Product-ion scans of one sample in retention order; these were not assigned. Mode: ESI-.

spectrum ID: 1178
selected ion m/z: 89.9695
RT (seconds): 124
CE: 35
MZ	Relative
72.1492	1.000
84.6004	0.880
54.6446	0.835
75.2791	0.799
55.8572	0.770
56.8339	0.755

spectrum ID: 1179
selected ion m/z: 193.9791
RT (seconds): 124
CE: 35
MZ	Relative
70.9457	1.000
87.9721	0.194
53.0624	0.069
70.9828	0.057

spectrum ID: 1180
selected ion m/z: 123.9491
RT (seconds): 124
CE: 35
MZ	Relative
76.7675	1.000
55.7593	0.980
71.4758	0.938
53.1144	0.897

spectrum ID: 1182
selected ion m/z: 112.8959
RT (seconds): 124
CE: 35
MZ	Relative
68.9954	1.000
51.3240	0.153
55.6374	0.137
52.5783	0.135
112.8961	0.133
66.1662	0.130
58.5827	0.121
65.6237	0.120
55.4536	0.117
61.3167	0.116

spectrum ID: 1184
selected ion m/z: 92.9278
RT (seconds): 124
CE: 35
MZ	Relative
92.9276	1.000
76.1964	0.375
63.2795	0.369
55.6198	0.360
64.8160	0.333
78.3603	0.333
53.0801	0.330
69.2914	0.322

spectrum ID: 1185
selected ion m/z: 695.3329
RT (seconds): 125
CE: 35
MZ	Relative
140.9753	1.000
142.9724	0.994
70.9458	0.724
87.9724	0.637
195.9757	0.624
72.9428	0.549
123.9487	0.498
193.9786	0.460
89.9691	0.459
125.9458	0.415

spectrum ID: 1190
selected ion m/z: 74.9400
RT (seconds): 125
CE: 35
MZ	Relative
51.5115	1.000
56.8737	0.868
65.5061	0.763
60.6053	0.687

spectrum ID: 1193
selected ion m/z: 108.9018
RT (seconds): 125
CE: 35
MZ	Relative
108.9015	1.000
74.3624	0.168
62.7749	0.166
64.6629	0.158
60.3040	0.156
58.3098	0.145
90.6300	0.139
89.5806	0.139
90.3086	0.138

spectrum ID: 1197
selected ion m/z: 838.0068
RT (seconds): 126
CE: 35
MZ	Relative
70.9457	1.000
142.9724	0.964
140.9755	0.897
87.9722	0.882
89.9692	0.615
72.9428	0.596
195.9756	0.526
125.9459	0.508
123.9489	0.439
409.9861	0.405

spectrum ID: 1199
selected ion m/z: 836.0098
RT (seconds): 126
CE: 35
MZ	Relative
140.9755	1.000
70.9457	0.839
87.9723	0.797
142.9725	0.610
123.9488	0.508
193.9787	0.442
89.9691	0.427
462.9891	0.406
72.9425	0.403
195.9756	0.367

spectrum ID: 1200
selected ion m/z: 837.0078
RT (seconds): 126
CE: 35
MZ	Relative
70.9457	1.000
140.9755	0.960
87.9722	0.869
142.9725	0.743
195.9757	0.629
409.9857	0.597
72.9425	0.552
125.9458	0.527
123.9488	0.467
481.3227	0.440

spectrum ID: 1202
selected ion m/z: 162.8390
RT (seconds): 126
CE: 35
MZ	Relative
162.8383	1.000
147.3545	0.224
87.3675	0.201
135.2789	0.198
95.9326	0.192
139.7437	0.175
63.9785	0.174
134.2414	0.173
56.7728	0.162

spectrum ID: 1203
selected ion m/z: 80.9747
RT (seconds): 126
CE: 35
MZ	Relative
65.1682	1.000
65.1562	0.932
63.2374	0.833
71.2393	0.831
53.3698	0.795
72.3973	0.745
74.6971	0.742
55.6082	0.734

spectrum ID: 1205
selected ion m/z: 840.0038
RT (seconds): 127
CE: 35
MZ	Relative
142.9722	1.000
72.9426	0.805
87.9721	0.747
140.9752	0.744
70.9455	0.690
125.9458	0.602
89.9693	0.571
123.9488	0.517
195.9756	0.458
144.9695	0.454

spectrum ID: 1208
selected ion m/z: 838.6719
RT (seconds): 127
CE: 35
MZ	Relative
70.9457	1.000
140.9754	0.868
87.9722	0.861
142.9723	0.826
72.9428	0.816
89.9690	0.553
195.9756	0.512
125.9457	0.496
193.9789	0.463
123.9486	0.420

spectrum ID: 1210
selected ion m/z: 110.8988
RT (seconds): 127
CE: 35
MZ	Relative
110.8986	1.000
79.8932	0.330
64.9605	0.311
63.0070	0.278

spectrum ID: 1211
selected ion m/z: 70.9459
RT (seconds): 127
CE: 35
MZ	Relative
70.9455	1.000
59.9823	0.587
56.2072	0.564
50.7965	0.540
65.8798	0.481
55.0942	0.470
65.5077	0.428

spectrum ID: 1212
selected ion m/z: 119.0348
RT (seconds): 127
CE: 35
MZ	Relative
59.0135	1.000

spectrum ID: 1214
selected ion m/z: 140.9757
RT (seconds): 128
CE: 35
MZ	Relative
59.0135	1.000
70.9456	0.491
56.9076	0.126
53.2905	0.103

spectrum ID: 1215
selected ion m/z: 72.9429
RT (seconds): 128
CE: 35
MZ	Relative
68.0774	1.000
56.4536	0.943
58.6160	0.878
50.6279	0.855
67.5399	0.854

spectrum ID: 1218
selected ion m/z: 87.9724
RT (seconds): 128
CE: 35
MZ	Relative
82.7300	1.000
84.9077	0.931
66.2512	0.913
72.1568	0.898
76.2688	0.838
58.5075	0.837
58.8541	0.815
63.3025	0.807
56.3066	0.787
50.5180	0.778

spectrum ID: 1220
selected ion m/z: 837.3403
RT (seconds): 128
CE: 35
MZ	Relative
142.9725	1.000
87.9723	0.962
70.9457	0.947
140.9755	0.928
72.9428	0.791
89.9692	0.729
195.9760	0.651
123.9488	0.603
462.9882	0.556
409.9859	0.553

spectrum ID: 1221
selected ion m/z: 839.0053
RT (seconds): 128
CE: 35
MZ	Relative
142.9724	1.000
87.9723	0.896
70.9457	0.857
140.9755	0.721
89.9696	0.703
195.9757	0.681
72.9426	0.571
123.9487	0.524
301.9822	0.453
125.9456	0.433

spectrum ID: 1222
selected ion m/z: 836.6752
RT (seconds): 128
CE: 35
MZ	Relative
70.9457	1.000
140.9755	0.962
87.9723	0.889
142.9723	0.793
195.9761	0.665
72.9428	0.661
462.9893	0.575
123.9488	0.568
355.9834	0.429
89.9691	0.429

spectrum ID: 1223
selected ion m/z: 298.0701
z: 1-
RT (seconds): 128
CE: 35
MZ	Relative
186.0400	1.000
210.9858	0.999
109.9500	0.933
154.1599	0.878

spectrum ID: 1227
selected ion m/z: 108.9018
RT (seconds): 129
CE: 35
MZ	Relative
108.9018	1.000
53.0005	0.213
103.1498	0.191
61.9317	0.185

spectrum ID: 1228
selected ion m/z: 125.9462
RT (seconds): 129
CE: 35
MZ	Relative
68.9953	1.000
59.9944	0.816
98.0789	0.675
123.9753	0.621

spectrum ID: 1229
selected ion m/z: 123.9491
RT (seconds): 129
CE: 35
MZ	Relative
57.0212	1.000
80.1709	0.979
68.8434	0.940
59.3781	0.935
87.4554	0.911
84.3809	0.903
85.8294	0.877

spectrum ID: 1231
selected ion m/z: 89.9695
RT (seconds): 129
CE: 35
MZ	Relative
58.9403	1.000
84.8685	0.969
82.7961	0.885

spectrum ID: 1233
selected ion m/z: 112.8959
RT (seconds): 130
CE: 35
MZ	Relative
68.9954	1.000
59.8884	0.077
61.9682	0.077

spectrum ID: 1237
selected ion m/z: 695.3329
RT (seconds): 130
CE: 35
MZ	Relative
142.9725	1.000
140.9753	0.885
195.9758	0.659
87.9724	0.652
72.9427	0.592
70.9457	0.571
125.9458	0.369
123.9487	0.364
462.9901	0.344
89.9690	0.337

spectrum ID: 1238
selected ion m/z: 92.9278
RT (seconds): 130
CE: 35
MZ	Relative
92.9275	1.000
84.6833	0.366
87.7657	0.339
84.8618	0.329
64.3404	0.327
84.3329	0.321
60.5964	0.321
73.2271	0.319
86.9493	0.319
60.6641	0.314

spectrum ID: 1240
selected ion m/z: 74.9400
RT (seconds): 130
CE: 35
MZ	Relative
55.6235	1.000
63.0731	0.772
51.2887	0.734
70.5393	0.683

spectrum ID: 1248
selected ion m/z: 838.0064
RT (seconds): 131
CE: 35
MZ	Relative
70.9457	1.000
140.9753	0.933
142.9725	0.895
87.9723	0.761
72.9428	0.715
89.9694	0.585
195.9755	0.564
125.9458	0.485
462.9880	0.413
123.9487	0.376

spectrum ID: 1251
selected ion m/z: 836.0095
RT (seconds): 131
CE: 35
MZ	Relative
70.9458	1.000
142.9725	0.822
140.9754	0.794
87.9723	0.764
462.9886	0.579
123.9488	0.555
72.9425	0.408
445.3204	0.402
195.9756	0.401
409.9852	0.386

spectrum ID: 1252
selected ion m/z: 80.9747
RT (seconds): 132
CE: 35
MZ	Relative
55.4330	1.000
66.5962	0.947
65.2608	0.897
50.0891	0.894

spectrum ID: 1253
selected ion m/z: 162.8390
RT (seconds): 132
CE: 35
MZ	Relative
162.8381	1.000
134.2140	0.245
123.6850	0.227
60.5333	0.224
63.5184	0.219
72.1556	0.218
73.8578	0.212
115.6518	0.201
52.5249	0.199
83.6529	0.199

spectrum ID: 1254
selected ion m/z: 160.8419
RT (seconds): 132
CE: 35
MZ	Relative
160.8414	1.000
99.0082	0.632
71.0134	0.508
78.9892	0.210
110.0629	0.210
52.0145	0.194
109.9008	0.193
122.0292	0.186
143.0610	0.184
64.0106	0.180

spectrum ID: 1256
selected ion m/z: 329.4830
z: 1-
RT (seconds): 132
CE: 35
MZ	Relative
87.9723	1.000
70.9457	0.918
72.9428	0.798
142.9722	0.661
89.9691	0.595
123.9487	0.433
125.9457	0.393
140.9753	0.374
236.1050	0.299
221.1540	0.199

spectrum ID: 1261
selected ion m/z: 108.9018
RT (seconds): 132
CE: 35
MZ	Relative
108.9016	1.000
61.8098	0.229
87.1108	0.188
61.2986	0.184
74.5296	0.183
75.7562	0.181
87.7226	0.167
68.7506	0.164
101.2874	0.164
59.0300	0.155

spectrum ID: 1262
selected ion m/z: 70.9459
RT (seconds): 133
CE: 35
MZ	Relative
70.9456	1.000
55.7232	0.672
61.9056	0.638

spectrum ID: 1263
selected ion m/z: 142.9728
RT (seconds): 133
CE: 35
MZ	Relative
72.9426	1.000
70.9456	0.883
59.0134	0.296

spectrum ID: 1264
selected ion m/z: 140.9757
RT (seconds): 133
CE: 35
MZ	Relative
59.0135	1.000
70.9458	0.910
87.0719	0.161
132.0491	0.142

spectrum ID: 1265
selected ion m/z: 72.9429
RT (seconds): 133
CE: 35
MZ	Relative
72.9427	1.000
50.8200	0.872
57.8024	0.868
52.1404	0.866
69.0694	0.830
52.4368	0.818
58.1078	0.815
66.8335	0.812
51.9790	0.797
62.5278	0.796

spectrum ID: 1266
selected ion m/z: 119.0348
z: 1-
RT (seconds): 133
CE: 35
MZ	Relative
59.0135	1.000

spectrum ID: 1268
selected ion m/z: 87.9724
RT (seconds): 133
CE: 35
MZ	Relative
53.3347	1.000
63.2979	0.820
52.7475	0.701

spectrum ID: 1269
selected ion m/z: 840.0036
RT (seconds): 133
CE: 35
MZ	Relative
142.9726	1.000
72.9428	0.938
70.9457	0.933
140.9752	0.809
87.9721	0.674
195.9754	0.625
125.9457	0.525
144.9692	0.500
89.9692	0.478
464.9846	0.401

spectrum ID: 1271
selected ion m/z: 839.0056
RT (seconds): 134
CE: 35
MZ	Relative
70.9457	1.000
142.9726	0.870
140.9752	0.798
87.9722	0.783
89.9693	0.618
72.9427	0.576
125.9462	0.539
123.9486	0.391
464.9851	0.347
356.9827	0.347

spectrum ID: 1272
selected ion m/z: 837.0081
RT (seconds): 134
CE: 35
MZ	Relative
70.9457	1.000
142.9724	0.922
87.9722	0.805
140.9753	0.747
72.9428	0.546
195.9757	0.529
89.9693	0.486
123.9489	0.472
409.9858	0.413
125.9457	0.404

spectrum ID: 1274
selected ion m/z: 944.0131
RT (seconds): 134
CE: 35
MZ	Relative
70.9457	1.000
87.9722	0.533
72.9428	0.531
89.9693	0.514
142.9724	0.445
140.9754	0.421
123.9487	0.330
125.9459	0.295
498.9879	0.194
462.9898	0.191

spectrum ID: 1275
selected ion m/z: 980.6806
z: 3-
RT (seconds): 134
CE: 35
MZ	Relative
462.9883	1.000
142.9723	0.896
410.9836	0.631
436.4886	0.581
70.9456	0.564
428.9839	0.529
463.9888	0.452
382.4848	0.446
824.7099	0.417
794.7389	0.397

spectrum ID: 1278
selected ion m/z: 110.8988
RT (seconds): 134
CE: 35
MZ	Relative
110.8986	1.000
75.0082	0.481
61.9679	0.340

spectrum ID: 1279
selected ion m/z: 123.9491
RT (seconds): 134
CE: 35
MZ	Relative
50.1483	1.000
60.6470	0.994
78.2405	0.964
63.4936	0.918
57.1392	0.908
118.4659	0.896
50.7489	0.880
60.0088	0.872
87.5790	0.866
55.7277	0.824

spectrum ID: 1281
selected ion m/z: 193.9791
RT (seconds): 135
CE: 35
MZ	Relative
70.9457	1.000
87.9721	0.249
144.3144	0.073
84.1218	0.070
162.1809	0.069
71.8283	0.063
100.5254	0.062
161.5837	0.061
60.2572	0.059

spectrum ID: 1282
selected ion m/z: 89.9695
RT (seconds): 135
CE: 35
MZ	Relative
53.1877	1.000
79.1645	1.000
51.1084	0.941

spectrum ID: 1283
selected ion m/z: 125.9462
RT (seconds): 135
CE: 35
MZ	Relative
68.9953	1.000
103.4873	0.885
89.2738	0.817
72.9722	0.800
60.8506	0.798
56.7462	0.786
114.0667	0.784
63.7405	0.782
58.2903	0.730
99.3637	0.722

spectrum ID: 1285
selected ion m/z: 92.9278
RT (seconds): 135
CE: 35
MZ	Relative
92.9275	1.000
87.8295	0.529
53.3697	0.467
82.5653	0.440
58.0176	0.433

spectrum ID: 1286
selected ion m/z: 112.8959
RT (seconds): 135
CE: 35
MZ	Relative
68.9954	1.000
112.8960	0.241
85.0396	0.063
59.6882	0.057
54.2370	0.054
103.8473	0.049
86.2183	0.046

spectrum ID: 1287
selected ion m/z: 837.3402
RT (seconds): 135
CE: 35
MZ	Relative
142.9724	1.000
70.9457	0.973
87.9723	0.901
140.9754	0.892
72.9428	0.623
89.9693	0.546
123.9488	0.520
195.9754	0.504
462.9877	0.430
193.9790	0.424

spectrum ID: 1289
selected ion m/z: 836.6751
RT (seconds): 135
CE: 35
MZ	Relative
70.9457	1.000
140.9754	0.950
142.9724	0.750
462.9893	0.728
87.9723	0.705
72.9427	0.612
123.9489	0.536
89.9693	0.515
193.9788	0.485
125.9461	0.421

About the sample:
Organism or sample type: Vibrio cholerae
Acquired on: Thermo Fusion Orbitrap
Strain: N16961 background
Material: bacterial cells
Method: hilic neg
Sample: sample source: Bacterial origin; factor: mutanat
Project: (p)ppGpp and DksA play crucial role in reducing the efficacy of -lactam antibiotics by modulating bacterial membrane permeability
